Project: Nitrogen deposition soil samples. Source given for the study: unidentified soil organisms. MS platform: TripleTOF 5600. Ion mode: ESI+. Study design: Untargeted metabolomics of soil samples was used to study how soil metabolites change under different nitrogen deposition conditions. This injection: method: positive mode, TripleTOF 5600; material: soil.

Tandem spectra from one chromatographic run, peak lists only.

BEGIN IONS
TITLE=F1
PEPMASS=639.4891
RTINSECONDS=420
67.0572 90
127.1072 93
128.1067 63
165.1428 71
169.1289 72
185.1249 113
245.2302 43
277.2280 368
279.2218 323
279.2356 92
280.2649 601
281.2759 139
289.2544 329
296.2564 999
296.2834 48
297.2600 786
307.2685 73
310.2450 97
318.2622 99
324.2863 50
329.1870 501
342.3184 460
343.2180 205
361.2517 158
603.3937 136
621.3677 69
639.4797 559
END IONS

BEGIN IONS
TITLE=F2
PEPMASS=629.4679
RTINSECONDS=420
133.0600 56
280.2562 52
280.2694 40
296.2578 59
316.2223 135
318.2404 300
319.2379 166
334.2105 999
END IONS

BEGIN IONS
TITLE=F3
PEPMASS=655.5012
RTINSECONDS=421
99.0800 56
107.0479 116
145.0681 45
163.0734 108
170.1130 49
177.0943 75
189.0922 103
294.2337 64
296.2604 613
318.2150 167
318.2403 999
324.2951 169
340.2152 138
360.2515 391
360.2644 267
637.4816 95
638.4645 142
END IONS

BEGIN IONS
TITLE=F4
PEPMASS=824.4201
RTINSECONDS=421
161.0576 46
185.0657 47
217.0878 82
253.0872 436
263.2393 69
279.2317 79
280.2655 287
285.1102 999
291.1004 58
296.2592 66
297.1288 55
323.1060 69
323.1269 265
328.1140 58
345.1097 56
346.1207 56
425.1910 278
451.1565 182
483.1823 749
501.1851 115
527.3248 123
529.3470 158
553.2164 75
585.2497 785
603.2859 53
687.3139 679
705.3374 210
815.4247 49
END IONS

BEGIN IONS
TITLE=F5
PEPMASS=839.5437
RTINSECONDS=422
279.2286 143
291.1023 47
296.2589 999
323.1248 66
END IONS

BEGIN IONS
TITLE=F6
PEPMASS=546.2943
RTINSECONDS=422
137.0626 206
161.0566 199
162.0600 224
203.0803 56
231.0786 178
232.0856 447
235.1166 120
248.0849 62
260.0870 95
276.0860 195
291.1013 667
292.1053 999
293.0995 268
293.1172 569
294.1185 67
323.1249 633
324.1262 282
325.1356 841
427.1868 242
490.1727 87
529.1609 719
END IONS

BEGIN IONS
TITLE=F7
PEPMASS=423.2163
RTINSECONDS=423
105.0676 170
107.0514 162
121.1045 61
131.0901 63
133.0628 64
133.1006 106
135.0452 117
137.0637 151
145.1041 111
149.0589 135
153.0576 68
158.0712 69
163.0745 47
165.0532 142
173.1016 218
177.0564 159
177.0867 73
191.1067 999
215.1020 81
221.1125 356
299.0917 159
363.1222 280
367.1605 351
END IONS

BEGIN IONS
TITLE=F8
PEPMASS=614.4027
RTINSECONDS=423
220.1318 70
318.2396 999
319.2439 763
336.2449 135
END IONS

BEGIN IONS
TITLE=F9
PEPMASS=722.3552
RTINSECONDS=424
131.0477 191
161.0577 211
175.0736 130
215.0710 67
247.1348 48
301.1496 263
307.0971 765
318.2399 108
318.2539 162
323.1322 136
323.1399 82
339.1019 56
339.1244 999
441.1571 95
END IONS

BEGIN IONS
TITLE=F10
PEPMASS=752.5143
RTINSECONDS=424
69.0354 140
133.0873 130
155.0716 280
177.1064 50
195.0713 79
211.1405 109
277.2202 47
281.0850 126
307.0869 33
318.2367 134
539.2377 131
657.3873 192
735.4869 407
752.5181 999
END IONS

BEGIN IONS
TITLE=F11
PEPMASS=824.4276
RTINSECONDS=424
161.0644 81
253.0855 593
254.0863 41
280.2653 54
285.1115 999
297.2465 66
323.1215 121
336.2510 59
425.1850 53
483.1792 260
553.1960 105
553.2426 60
585.2362 217
585.2612 155
625.2089 120
687.3090 151
END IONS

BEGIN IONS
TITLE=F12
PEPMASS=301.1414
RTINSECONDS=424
60.0429 19
69.0744 73
81.0741 45
102.0895 38
121.1035 55
133.1086 101
145.0975 15
209.1337 72
301.1387 999
END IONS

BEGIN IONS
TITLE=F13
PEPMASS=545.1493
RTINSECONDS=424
137.0619 78
161.0573 124
162.0693 44
200.0810 39
203.0901 60
248.0769 55
259.0719 67
260.0806 56
277.0793 35
291.1007 184
292.1053 286
323.1284 188
324.1300 263
426.1872 36
426.2076 72
487.1219 46
487.1470 92
488.1340 31
488.1502 69
489.1527 255
489.1809 46
508.3708 63
515.1589 47
516.1630 48
517.1435 143
528.1414 144
528.1572 48
545.1463 999
END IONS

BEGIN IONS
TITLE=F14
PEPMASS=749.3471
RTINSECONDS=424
69.0347 537
121.0631 43
155.0706 999
173.0741 104
241.1059 259
241.1216 138
327.1403 196
345.1512 329
362.1899 75
413.1746 280
431.1938 82
435.2759 123
499.2072 44
517.2209 90
535.2483 182
671.2627 51
749.3431 215
END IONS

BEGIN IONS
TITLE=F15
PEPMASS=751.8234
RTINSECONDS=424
69.0352 711
155.0699 999
367.1407 319
470.1433 361
END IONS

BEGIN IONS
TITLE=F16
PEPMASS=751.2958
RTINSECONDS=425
69.0350 633
155.0690 999
201.1583 114
280.2743 134
281.2647 538
297.0662 138
734.3715 217
END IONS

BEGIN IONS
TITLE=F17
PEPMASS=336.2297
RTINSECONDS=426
81.0181 52
220.1310 999
END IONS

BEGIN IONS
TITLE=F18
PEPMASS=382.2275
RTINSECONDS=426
84.9614 93
109.9910 53
314.1829 70
316.1978 65
316.2118 40
318.2075 999
336.2382 52
364.2215 183
END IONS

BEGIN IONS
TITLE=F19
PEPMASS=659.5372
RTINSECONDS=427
280.2653 108
318.2408 470
345.1623 185
362.2690 461
363.2597 46
364.2282 134
364.2411 62
364.2836 999
497.3044 48
613.4801 53
623.4421 40
END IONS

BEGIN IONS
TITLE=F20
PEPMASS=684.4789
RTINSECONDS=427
143.1085 175
147.0771 63
179.0751 84
245.2302 74
263.2257 85
263.2411 136
280.2633 999
296.2575 306
297.2608 72
298.2725 108
318.2363 159
318.2566 75
319.2444 234
320.2579 94
353.2746 79
369.1556 241
370.1468 101
381.2051 61
386.2284 82
387.1347 93
388.3431 609
388.3661 93
389.1674 62
389.2778 83
389.3450 857
429.0775 130
631.4485 79
649.3665 213
END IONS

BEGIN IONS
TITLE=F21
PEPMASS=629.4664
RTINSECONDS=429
280.2677 46
296.2567 79
318.2358 87
318.2651 49
334.2126 999
334.2430 111
625.4012 122
END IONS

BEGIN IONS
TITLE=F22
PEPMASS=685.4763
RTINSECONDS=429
147.0764 82
279.2334 322
281.2660 49
296.2599 999
386.3533 95
388.1575 133
388.3347 57
390.2141 172
END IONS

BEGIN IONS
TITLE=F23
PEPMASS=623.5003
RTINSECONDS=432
107.0835 49
135.1143 73
169.1216 41
261.2283 89
278.2477 53
278.2600 53
279.2323 356
296.2595 999
END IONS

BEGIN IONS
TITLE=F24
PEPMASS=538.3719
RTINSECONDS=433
89.0612 49
119.0901 281
147.0679 187
281.0424 172
283.0563 346
351.3247 578
377.3274 400
377.3427 500
417.3643 999
473.4221 336
485.2938 680
491.4256 228
491.4480 742
497.3502 115
END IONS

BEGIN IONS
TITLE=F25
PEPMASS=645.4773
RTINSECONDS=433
121.0992 43
317.2132 105
318.2381 999
332.2600 108
627.3611 197
END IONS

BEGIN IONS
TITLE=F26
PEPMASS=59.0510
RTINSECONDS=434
41.0424 114
42.0119 158
43.0208 999
59.0475 135
END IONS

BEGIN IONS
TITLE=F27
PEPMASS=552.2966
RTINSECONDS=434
91.0555 136
105.0714 122
107.0484 307
117.0901 129
121.0634 131
133.0652 561
145.0668 244
147.0824 404
163.0734 999
189.0931 98
223.1332 142
257.1307 458
257.1478 76
269.1161 59
307.1377 167
325.1386 129
325.1602 172
552.3038 812
END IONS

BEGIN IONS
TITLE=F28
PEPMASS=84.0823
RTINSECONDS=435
41.0419 314
42.0365 999
43.0562 184
57.9347 123
END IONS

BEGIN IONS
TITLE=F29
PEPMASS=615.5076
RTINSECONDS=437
318.2417 999
319.2430 101
320.2543 161
END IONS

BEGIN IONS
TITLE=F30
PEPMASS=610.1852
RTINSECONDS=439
95.0872 43
127.1094 69
267.0012 134
279.2384 222
280.2644 149
281.0542 108
281.2341 80
281.2626 57
296.2597 999
297.2637 171
298.2776 248
313.2361 121
355.0731 257
610.1882 309
END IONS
